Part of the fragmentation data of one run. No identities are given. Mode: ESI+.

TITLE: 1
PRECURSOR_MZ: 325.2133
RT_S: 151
"Peak m/z","RelativeIntensity"
"107.0505","9"
"111.0441","9"
"111.1174","8"
"121.0527","8"
"136.0753","7"
"137.0113","8"
"146.0990","8"
"147.0833","9"
"147.1146","9"
"167.1464","11"
"173.1557","9"
"186.2261","10"
"198.9498","9"
"279.1783","8"
"305.2509","9"
"323.1256","9"
"323.1970","15"
"325.2140","100"

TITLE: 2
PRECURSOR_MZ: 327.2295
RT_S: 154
"Peak m/z","RelativeIntensity"
"118.0923","3"
"124.0809","2"
"125.0971","2"
"134.1022","3"
"136.0915","2"
"137.1277","2"
"142.0785","3"
"148.0855","3"
"151.1124","2"
"153.1252","3"
"163.1097","2"
"173.1322","2"
"213.0880","3"
"231.1378","2"
"231.9302","3"
"285.1735","2"
"325.2147","13"
"327.2299","100"

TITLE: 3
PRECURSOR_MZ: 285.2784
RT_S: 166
"Peak m/z","RelativeIntensity"
"105.0693","48"
"107.0853","34"
"109.0992","40"
"119.0873","45"
"121.1015","52"
"133.1026","35"
"135.0813","39"
"142.0770","38"
"147.1165","61"
"157.0968","42"
"161.1268","34"
"171.0807","37"
"177.1257","39"
"183.1142","50"
"191.1425","33"
"231.1708","33"
"268.1850","36"
"283.2052","100"

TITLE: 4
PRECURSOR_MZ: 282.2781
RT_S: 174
"Peak m/z","RelativeIntensity"
"95.0860","58"
"107.0860","77"
"131.0841","72"
"143.0855","92"
"145.0653","61"
"147.1168","81"
"157.0996","83"
"159.0800","76"
"159.1158","80"
"170.0998","69"
"171.1137","66"
"172.0850","62"
"183.1151","100"
"185.0948","66"
"185.1344","83"
"201.1270","100"
"213.1602","60"
"241.1544","64"

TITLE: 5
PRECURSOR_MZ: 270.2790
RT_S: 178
"Peak m/z","RelativeIntensity"
"105.0688","36"
"111.0789","38"
"119.0836","35"
"133.1033","35"
"145.0977","54"
"147.1201","27"
"149.1322","27"
"157.1021","27"
"163.1118","24"
"171.1109","27"
"175.1085","25"
"175.1502","49"
"187.1087","41"
"199.1440","27"
"201.1622","67"
"215.1396","31"
"258.1976","64"
"270.2776","100"

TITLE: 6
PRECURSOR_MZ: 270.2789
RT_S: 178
"Peak m/z","RelativeIntensity"
"97.0643","15"
"111.0829","12"
"133.1005","16"
"145.0994","19"
"147.0789","21"
"149.1322","12"
"157.1035","13"
"163.1115","12"
"186.2162","14"
"188.1176","14"
"201.1614","42"
"203.1435","13"
"215.1422","20"
"215.1776","12"
"217.1623","19"
"252.2770","13"
"258.1974","49"
"270.2784","100"

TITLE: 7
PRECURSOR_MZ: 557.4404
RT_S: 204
"Peak m/z","RelativeIntensity"
"141.0003","10"
"145.1708","7"
"158.9730","9"
"167.1175","9"
"175.0312","8"
"184.8838","10"
"184.9780","9"
"199.0987","8"
"284.8139","15"
"286.9726","7"
"315.7931","9"
"357.2376","8"
"362.9712","8"
"368.9719","7"
"372.1709","8"
"457.3430","8"
"516.6225","7"
"557.4388","100"

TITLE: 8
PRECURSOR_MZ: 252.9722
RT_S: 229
"Peak m/z","RelativeIntensity"
"99.9472","8"
"104.1073","6"
"115.9630","100"
"116.9688","18"
"117.9593","86"
"118.9608","18"
"119.9532","33"
"125.9567","7"
"133.9771","8"
"135.9745","8"
"143.0729","7"
"147.0832","8"
"163.9892","8"
"172.0848","6"
"179.1202","7"
"195.9331","8"
"225.0822","9"
"226.8829","7"

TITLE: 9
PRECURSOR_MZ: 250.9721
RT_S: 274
"Peak m/z","RelativeIntensity"
"110.0700","16"
"113.9705","17"
"115.9597","100"
"116.9595","12"
"125.9588","10"
"128.9824","11"
"131.9242","11"
"133.9695","22"
"134.9820","12"
"151.9001","10"
"155.8898","11"
"160.0824","11"
"161.1303","10"
"190.9347","11"
"223.8670","10"
"229.0750","10"
"229.9935","11"
"243.8741","10"

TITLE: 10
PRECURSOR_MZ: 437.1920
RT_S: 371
"Peak m/z","RelativeIntensity"
"111.0836","9"
"169.9995","9"
"185.0638","9"
"207.1146","10"
"225.0698","9"
"244.0928","9"
"251.1287","13"
"288.1579","8"
"291.1282","9"
"303.1212","11"
"304.1210","9"
"313.9435","9"
"317.1107","9"
"351.1475","9"
"358.8234","8"
"377.2098","8"
"413.2085","8"
"437.1919","100"

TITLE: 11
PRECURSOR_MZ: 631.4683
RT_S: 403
"Peak m/z","RelativeIntensity"
"173.8257","5"
"217.1577","6"
"255.0630","6"
"264.8408","6"
"305.2397","9"
"315.1849","6"
"317.1749","9"
"321.2378","16"
"327.1575","7"
"327.2281","100"
"328.2321","36"
"329.2336","8"
"329.2642","5"
"335.2544","10"
"351.2457","9"
"423.1190","7"
"432.0301","6"
"521.3214","5"

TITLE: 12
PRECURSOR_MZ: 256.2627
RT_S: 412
"Peak m/z","RelativeIntensity"
"88.0262","8"
"95.0833","10"
"97.1000","6"
"100.0769","7"
"100.9672","6"
"102.0878","7"
"120.0845","7"
"121.1050","8"
"147.9571","7"
"151.1537","7"
"153.1274","6"
"154.0809","9"
"157.0635","7"
"166.0651","8"
"199.1149","8"
"201.1227","7"
"203.8665","7"
"256.2635","100"

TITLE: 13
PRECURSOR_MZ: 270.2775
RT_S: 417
"Peak m/z","RelativeIntensity"
"91.0564","36"
"105.0693","68"
"107.0837","53"
"109.1003","45"
"117.0661","46"
"121.1038","50"
"131.0864","41"
"135.0808","36"
"144.0874","38"
"145.0995","66"
"149.0972","56"
"163.1526","40"
"186.2222","38"
"188.1196","64"
"199.1491","39"
"201.1635","84"
"258.1954","100"
"270.2798","58"

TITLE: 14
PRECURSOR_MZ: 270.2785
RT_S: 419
"Peak m/z","RelativeIntensity"
"102.0935","16"
"131.0853","20"
"137.0973","20"
"143.0840","15"
"145.1005","30"
"159.1204","22"
"163.1105","18"
"171.1182","15"
"177.1627","18"
"187.1456","18"
"188.1233","16"
"199.1473","15"
"201.1615","43"
"217.1566","22"
"228.1450","15"
"255.2194","26"
"258.1963","58"
"270.2780","100"

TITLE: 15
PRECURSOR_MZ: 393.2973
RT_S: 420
"Peak m/z","RelativeIntensity"
"134.0925","3"
"149.0232","100"
"150.0265","11"
"167.0355","6"
"185.0209","3"
"379.2656","4"
"393.2935","8"

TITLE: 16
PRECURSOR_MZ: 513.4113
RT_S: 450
"Peak m/z","RelativeIntensity"
"111.1175","10"
"151.0074","9"
"175.0310","12"
"202.8605","9"
"219.0780","9"
"244.8564","10"
"249.9150","9"
"257.2555","8"
"283.2567","8"
"315.1114","10"
"327.1581","9"
"333.2046","10"
"379.4187","13"
"394.0065","10"
"408.0097","8"
"413.2906","8"
"420.8779","8"
"513.4158","100"

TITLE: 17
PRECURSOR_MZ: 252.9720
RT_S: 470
"Peak m/z","RelativeIntensity"
"97.9546","21"
"98.9592","19"
"100.9372","12"
"113.9649","10"
"115.9621","100"
"116.9674","12"
"117.9584","86"
"118.9610","11"
"119.9540","17"
"125.9550","16"
"126.9704","16"
"133.9726","21"
"140.9809","10"
"150.8385","9"
"165.0215","10"
"177.9486","10"
"208.8807","9"
"229.9561","12"

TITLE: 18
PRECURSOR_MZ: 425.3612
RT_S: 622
"Peak m/z","RelativeIntensity"
"125.9881","14"
"137.0674","11"
"165.1319","12"
"166.9993","12"
"172.9676","13"
"199.0257","13"
"204.0601","12"
"211.0272","10"
"211.0705","10"
"229.0665","11"
"243.2139","9"
"259.1722","9"
"287.0263","10"
"300.8069","9"
"324.3216","19"
"366.1440","10"
"419.8553","13"
"425.3573","100"

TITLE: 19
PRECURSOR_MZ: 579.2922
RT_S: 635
"Peak m/z","RelativeIntensity"
"174.0461","5"
"238.1100","5"
"254.1656","6"
"275.2051","5"
"277.2135","5"
"295.1823","5"
"296.2043","6"
"301.1415","100"
"302.1443","37"
"303.1430","9"
"307.2145","5"
"319.1536","5"
"327.2265","18"
"329.1166","5"
"350.2457","5"
"351.2557","6"
"371.0857","5"
"381.3490","5"

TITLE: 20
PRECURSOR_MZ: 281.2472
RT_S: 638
"Peak m/z","RelativeIntensity"
"91.0565","6"
"107.0855","6"
"121.0338","18"
"124.0742","6"
"134.0945","6"
"135.1170","6"
"139.1077","6"
"149.0232","100"
"150.0251","22"
"153.1228","7"
"167.0890","7"
"171.1111","6"
"195.0772","6"
"195.1216","6"
"199.8452","6"
"207.1152","7"
"211.0963","6"
"213.1199","6"

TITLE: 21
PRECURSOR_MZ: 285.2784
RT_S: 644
"Peak m/z","RelativeIntensity"
"103.0750","73"
"105.0672","92"
"107.0854","97"
"109.0996","64"
"121.1000","64"
"123.1200","66"
"131.0824","59"
"137.1299","82"
"145.0993","60"
"151.1123","51"
"161.1314","64"
"163.1095","56"
"167.0888","56"
"169.1068","100"
"171.1161","58"
"185.1296","56"
"189.1261","51"
"201.1220","50"

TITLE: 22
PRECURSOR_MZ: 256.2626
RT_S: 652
"Peak m/z","RelativeIntensity"
"107.0895","5"
"109.1004","6"
"116.1080","11"
"120.0814","6"
"125.1075","6"
"129.0699","8"
"131.0899","5"
"137.1357","7"
"144.1404","6"
"145.1370","5"
"147.1169","5"
"150.0853","6"
"158.1591","11"
"168.0564","6"
"185.1155","6"
"197.0699","6"
"200.1969","7"
"256.2635","100"

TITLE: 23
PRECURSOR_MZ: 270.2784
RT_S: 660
"Peak m/z","RelativeIntensity"
"97.0652","37"
"105.0697","56"
"107.0855","53"
"111.0814","46"
"119.0841","43"
"130.0746","71"
"131.0847","51"
"133.1028","47"
"135.0811","85"
"145.1006","41"
"159.1169","47"
"161.0977","51"
"162.1070","36"
"163.1119","54"
"203.1409","38"
"213.1236","48"
"258.1977","76"
"270.2795","100"

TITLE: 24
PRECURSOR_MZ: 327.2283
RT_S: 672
"Peak m/z","RelativeIntensity"
"89.9068","11"
"96.0881","12"
"100.9572","12"
"124.0939","11"
"143.1061","12"
"149.1302","12"
"161.1361","11"
"185.8788","12"
"192.8842","13"
"198.8654","11"
"215.8872","12"
"220.8651","24"
"228.8897","12"
"233.8967","12"
"243.8833","32"
"285.2848","17"
"325.2225","16"
"327.2280","100"

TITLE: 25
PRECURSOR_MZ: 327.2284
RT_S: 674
"Peak m/z","RelativeIntensity"
"115.9661","19"
"116.9694","14"
"158.0991","12"
"167.0683","15"
"167.1402","12"
"175.1176","12"
"177.0299","12"
"179.0829","12"
"194.8699","15"
"199.1431","15"
"217.8819","14"
"230.8701","18"
"235.8957","27"
"238.8743","18"
"285.2784","17"
"306.2850","13"
"325.3249","12"
"327.2296","100"

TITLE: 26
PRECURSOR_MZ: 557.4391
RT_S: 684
"Peak m/z","RelativeIntensity"
"184.8889","15"
"190.8995","10"
"211.0880","10"
"232.9732","11"
"244.8350","9"
"256.9690","11"
"269.8698","12"
"285.1605","9"
"301.1312","9"
"302.8239","12"
"311.2892","11"
"383.6865","10"
"384.8594","10"
"395.0810","9"
"409.8553","14"
"527.2583","12"
"554.2654","10"
"557.4406","100"

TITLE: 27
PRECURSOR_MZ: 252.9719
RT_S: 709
"Peak m/z","RelativeIntensity"
"93.0975","6"
"115.9635","100"
"117.9592","60"
"118.9615","6"
"119.9565","7"
"126.9681","6"
"133.9719","10"
"138.9728","5"
"150.9732","6"
"161.9465","6"
"169.1018","6"
"184.0516","7"
"188.8804","7"
"190.8702","10"
"211.9520","5"
"213.9478","5"
"229.0709","5"
"247.9683","5"

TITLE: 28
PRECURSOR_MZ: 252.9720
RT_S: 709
"Peak m/z","RelativeIntensity"
"98.9614","9"
"107.0792","6"
"115.9635","100"
"117.9587","95"
"118.9692","7"
"119.9538","28"
"120.9535","7"
"125.9647","8"
"133.9724","9"
"134.9806","6"
"137.9669","6"
"144.9766","7"
"162.9548","6"
"167.0195","6"
"178.9207","7"
"200.8680","7"
"211.9461","8"
"241.8483","7"

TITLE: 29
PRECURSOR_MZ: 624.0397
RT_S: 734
"Peak m/z","RelativeIntensity"
"289.9489","5"
"290.9268","5"
"331.9543","6"
"348.1729","4"
"371.8251","4"
"391.9863","4"
"393.9736","9"
"415.9738","7"
"435.6947","4"
"449.5284","4"
"453.4945","4"
"455.9880","4"
"475.9984","11"
"477.9928","6"
"509.5793","4"
"540.0068","16"
"558.0115","12"
"622.0283","100"

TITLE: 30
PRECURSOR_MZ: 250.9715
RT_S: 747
"Peak m/z","RelativeIntensity"
"97.9906","10"
"114.9574","11"
"115.9589","100"
"126.9671","9"
"133.9681","24"
"134.9692","9"
"137.8853","10"
"142.0311","14"
"149.9223","10"
"150.9315","10"
"152.9449","16"
"170.9551","10"
"183.9438","10"
"185.0535","12"
"186.1448","9"
"196.9139","10"
"215.0920","10"
"222.1189","10"

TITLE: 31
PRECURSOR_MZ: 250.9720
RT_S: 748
"Peak m/z","RelativeIntensity"
"112.0940","10"
"112.9945","11"
"113.9622","10"
"115.9586","100"
"119.9378","10"
"122.0609","10"
"133.9693","19"
"139.1088","10"
"144.9600","10"
"152.9416","11"
"171.0721","13"
"171.9103","9"
"181.9113","11"
"192.9426","12"
"203.8754","12"
"206.9199","10"
"222.9077","9"
"235.9893","10"

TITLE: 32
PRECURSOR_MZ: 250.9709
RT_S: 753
"Peak m/z","RelativeIntensity"
"99.9850","8"
"109.9680","8"
"115.9589","100"
"116.9603","13"
"123.1195","8"
"132.0979","8"
"133.9705","11"
"146.9917","8"
"156.9947","9"
"160.0573","8"
"165.0014","8"
"170.9561","15"
"171.0304","9"
"172.9438","9"
"180.9232","8"
"191.8643","8"
"203.8753","8"
"226.8633","11"

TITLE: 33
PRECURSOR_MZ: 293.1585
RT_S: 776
"Peak m/z","RelativeIntensity"
"93.0706","10"
"113.9642","9"
"115.9587","100"
"133.9683","16"
"155.0127","8"
"158.9577","9"
"159.0881","8"
"171.9649","9"
"183.1358","13"
"188.9049","8"
"196.8859","9"
"204.0314","9"
"205.1032","10"
"211.9491","9"
"227.9544","17"
"229.9515","8"
"234.8954","9"
"257.1374","10"

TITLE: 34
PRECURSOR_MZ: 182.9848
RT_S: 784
"Peak m/z","RelativeIntensity"
"92.0590","11"
"97.9688","100"
"98.9365","9"
"98.9736","10"
"100.9313","20"
"104.9550","10"
"113.9631","33"
"116.9725","20"
"118.9418","20"
"119.9423","13"
"123.8951","14"
"123.9659","10"
"128.9379","19"
"130.9878","15"
"137.0790","11"
"141.9587","35"
"145.9207","12"
"161.9077","16"

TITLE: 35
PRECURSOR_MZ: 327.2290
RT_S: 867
"Peak m/z","RelativeIntensity"
"95.0856","12"
"98.9880","10"
"103.0778","11"
"121.1056","10"
"142.1286","11"
"147.1199","11"
"153.1232","10"
"156.8674","10"
"158.9616","11"
"159.1130","13"
"163.1508","10"
"182.1236","12"
"183.1175","10"
"196.1230","12"
"211.0766","12"
"242.0903","11"
"325.2164","37"
"327.2288","100"

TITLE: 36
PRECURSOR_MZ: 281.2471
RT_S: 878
"Peak m/z","RelativeIntensity"
"95.0838","13"
"100.0768","7"
"105.0677","14"
"107.0878","18"
"121.0246","8"
"121.1012","10"
"123.1154","7"
"148.9240","8"
"149.0230","100"
"149.1361","20"
"150.0279","17"
"150.1394","10"
"160.0854","7"
"163.1468","16"
"169.1028","8"
"213.1292","7"
"221.2316","7"
"250.0665","7"

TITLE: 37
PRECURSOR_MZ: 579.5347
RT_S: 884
"Peak m/z","RelativeIntensity"
"95.0829","100"
"109.0968","66"
"131.0856","60"
"163.0998","61"
"165.0936","60"
"265.1005","58"
"277.1877","69"
"281.1466","60"
"282.1874","70"
"285.1504","77"
"295.1966","59"
"301.1418","67"
"339.2042","79"
"453.2119","60"
"576.4286","59"
"577.3074","61"
"577.4814","61"
"579.5295","84"

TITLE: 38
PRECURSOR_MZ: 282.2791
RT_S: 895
"Peak m/z","RelativeIntensity"
"91.0548","67"
"94.0784","52"
"121.0994","96"
"134.0981","57"
"135.1123","54"
"143.0804","55"
"157.1006","100"
"159.1147","63"
"167.1417","50"
"169.1009","55"
"173.0988","57"
"177.1294","60"
"179.0835","57"
"183.1180","45"
"187.1164","47"
"197.1313","47"
"229.1516","44"
"267.2121","47"

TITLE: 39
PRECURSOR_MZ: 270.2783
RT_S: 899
"Peak m/z","RelativeIntensity"
"107.0837","23"
"111.0795","42"
"123.0796","23"
"137.0990","32"
"147.0791","24"
"149.0945","21"
"161.0957","25"
"163.1107","25"
"173.0943","22"
"177.1256","22"
"183.1146","20"
"186.0990","20"
"188.1203","31"
"189.1611","27"
"201.1647","25"
"203.1376","26"
"258.1969","79"
"270.2790","100"

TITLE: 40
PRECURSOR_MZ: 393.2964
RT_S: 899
"Peak m/z","RelativeIntensity"
"115.0919","3"
"134.1209","5"
"149.0230","100"
"150.0265","14"
"157.0142","4"
"159.1185","4"
"167.0336","6"
"168.0362","4"
"169.1047","4"
"170.9943","4"
"208.1467","4"
"231.1744","4"
"289.2569","4"
"313.1775","4"
"339.1600","4"
"349.2334","4"
"353.3074","4"
"393.3008","12"

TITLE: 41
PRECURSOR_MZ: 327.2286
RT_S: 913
"Peak m/z","RelativeIntensity"
"97.0651","13"
"103.0817","16"
"107.0848","14"
"116.9690","26"
"126.9718","18"
"139.1113","13"
"175.0812","17"
"220.8693","14"
"222.8783","17"
"225.1304","17"
"231.8784","13"
"233.8984","21"
"234.9007","16"
"245.8805","13"
"247.2451","14"
"261.8931","15"
"284.2939","17"
"327.2275","100"

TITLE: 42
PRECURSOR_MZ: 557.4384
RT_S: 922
"Peak m/z","RelativeIntensity"
"102.0530","11"
"147.1125","8"
"158.9631","10"
"184.8862","8"
"184.9619","11"
"199.0315","12"
"273.0335","13"
"282.0073","12"
"300.8071","11"
"328.2309","10"
"339.1897","10"
"358.8891","9"
"387.1010","10"
"396.0813","8"
"416.1127","9"
"475.0424","9"
"555.5719","9"
"557.4399","100"

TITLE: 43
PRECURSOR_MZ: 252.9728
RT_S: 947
"Peak m/z","RelativeIntensity"
"85.8727","8"
"98.9595","8"
"109.1006","8"
"113.0579","8"
"115.9629","100"
"116.9664","11"
"117.9599","89"
"119.9539","19"
"122.9741","8"
"133.9760","13"
"144.9792","8"
"166.9993","8"
"178.9211","10"
"190.8719","12"
"200.8619","8"
"206.8924","8"
"246.0837","8"
"247.9739","9"

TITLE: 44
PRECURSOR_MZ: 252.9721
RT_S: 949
"Peak m/z","RelativeIntensity"
"94.9460","16"
"97.9877","6"
"115.9634","100"
"116.9714","7"
"117.9593","76"
"118.9634","12"
"119.8769","6"
"119.9551","31"
"121.0748","7"
"124.9572","6"
"126.9706","7"
"133.9732","31"
"135.9705","8"
"154.9337","6"
"183.8846","6"
"189.0527","7"
"208.8153","7"
"240.8574","6"

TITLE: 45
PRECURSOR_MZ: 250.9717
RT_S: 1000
"Peak m/z","RelativeIntensity"
"99.9891","8"
"105.0343","9"
"113.9668","10"
"115.9599","100"
"117.9568","10"
"133.9697","17"
"138.9706","9"
"150.0027","10"
"152.9476","11"
"157.0140","8"
"165.0705","8"
"167.9278","8"
"172.9466","10"
"174.8996","9"
"192.9426","13"
"200.9174","8"
"220.8943","8"
"249.2274","9"

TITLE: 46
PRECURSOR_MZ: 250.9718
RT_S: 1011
"Peak m/z","RelativeIntensity"
"113.9611","12"
"115.9594","100"
"124.9328","9"
"130.9651","9"
"132.9310","8"
"133.9692","16"
"135.9805","10"
"145.0990","11"
"152.9558","9"
"163.8954","8"
"168.9237","9"
"170.0884","10"
"170.9248","10"
"178.9212","11"
"192.9183","9"
"205.0247","9"
"209.0827","9"
"220.9181","10"

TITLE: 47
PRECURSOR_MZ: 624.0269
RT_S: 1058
"Peak m/z","RelativeIntensity"
"125.9917","4"
"247.9303","5"
"289.9394","6"
"333.9544","4"
"352.9517","4"
"393.9663","4"
"411.9867","5"
"413.4365","4"
"413.9783","5"
"415.9805","4"
"455.9843","4"
"475.9899","7"
"477.9872","8"
"494.0047","5"
"540.0027","23"
"558.0168","13"
"622.0281","100"
"624.0287","6"

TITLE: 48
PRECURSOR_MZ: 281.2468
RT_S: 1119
"Peak m/z","RelativeIntensity"
"91.0604","11"
"107.0568","11"
"108.0918","9"
"109.1008","11"
"133.0983","17"
"134.0978","10"
"149.0229","100"
"150.0275","28"
"153.1279","11"
"155.0724","10"
"163.1505","10"
"165.0680","10"
"174.9865","11"
"188.9981","10"
"190.1312","11"
"197.1329","11"
"215.1709","10"
"225.1602","9"

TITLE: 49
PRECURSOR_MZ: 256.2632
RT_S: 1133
"Peak m/z","RelativeIntensity"
"65.9566","11"
"102.0930","10"
"103.0937","11"
"109.0963","9"
"119.0847","10"
"121.1030","13"
"135.0777","11"
"135.1101","11"
"139.9870","10"
"163.1478","11"
"167.0762","10"
"177.1254","12"
"190.0022","20"
"193.8880","11"
"195.1078","10"
"197.1400","11"
"236.9522","13"
"256.2640","100"

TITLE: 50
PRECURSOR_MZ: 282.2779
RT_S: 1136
"Peak m/z","RelativeIntensity"
"103.0533","44"
"107.0840","72"
"133.0986","68"
"134.0941","52"
"135.1134","71"
"147.1113","49"
"149.0215","68"
"149.1311","48"
"150.0274","60"
"153.1252","46"
"155.0838","59"
"163.1088","65"
"168.0900","44"
"177.1244","100"
"185.1233","55"
"213.9128","45"
"241.1603","79"
"267.2046","52"

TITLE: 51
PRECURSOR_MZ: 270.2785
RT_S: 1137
"Peak m/z","RelativeIntensity"
"105.0688","78"
"107.0832","47"
"121.0983","47"
"133.1010","70"
"137.0919","40"
"145.0988","47"
"155.0812","42"
"161.0956","44"
"171.1144","49"
"173.0947","55"
"175.1133","47"
"175.1458","49"
"187.1102","51"
"201.1621","79"
"213.1256","54"
"217.1604","57"
"258.1999","100"
"270.2762","59"

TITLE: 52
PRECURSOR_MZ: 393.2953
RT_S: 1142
"Peak m/z","RelativeIntensity"
"97.0649","5"
"123.1173","5"
"130.9990","6"
"148.8557","6"
"149.0234","100"
"150.0260","15"
"156.9790","6"
"167.0299","9"
"174.9844","5"
"189.0039","9"
"229.1588","5"
"253.0767","5"
"322.2401","5"
"325.2301","5"
"345.3195","5"
"347.2502","5"
"379.2555","8"
"391.3187","6"

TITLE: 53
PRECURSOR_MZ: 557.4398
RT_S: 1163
"Peak m/z","RelativeIntensity"
"113.1088","10"
"138.9966","10"
"184.8890","17"
"241.9789","9"
"246.9204","9"
"257.2656","10"
"261.1122","9"
"270.8145","9"
"281.0735","9"
"284.0373","11"
"290.7940","8"
"335.1420","8"
"335.7974","9"
"388.8593","8"
"414.8163","12"
"518.1150","17"
"555.3613","9"
"557.4351","100"

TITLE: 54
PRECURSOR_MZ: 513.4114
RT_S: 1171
"Peak m/z","RelativeIntensity"
"140.9791","9"
"164.9211","11"
"175.0312","9"
"181.9195","12"
"191.0203","12"
"233.0854","9"
"249.8870","8"
"256.2625","8"
"258.9579","9"
"283.2637","10"
"334.1744","8"
"345.2090","9"
"373.2032","9"
"387.0540","9"
"443.0832","8"
"450.8874","10"
"505.8493","11"
"513.4091","100"

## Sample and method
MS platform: maXis
This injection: run type: blank
Dataset: Cave Bacteria Metabolic Profiling
Tags: Cave Bacteria
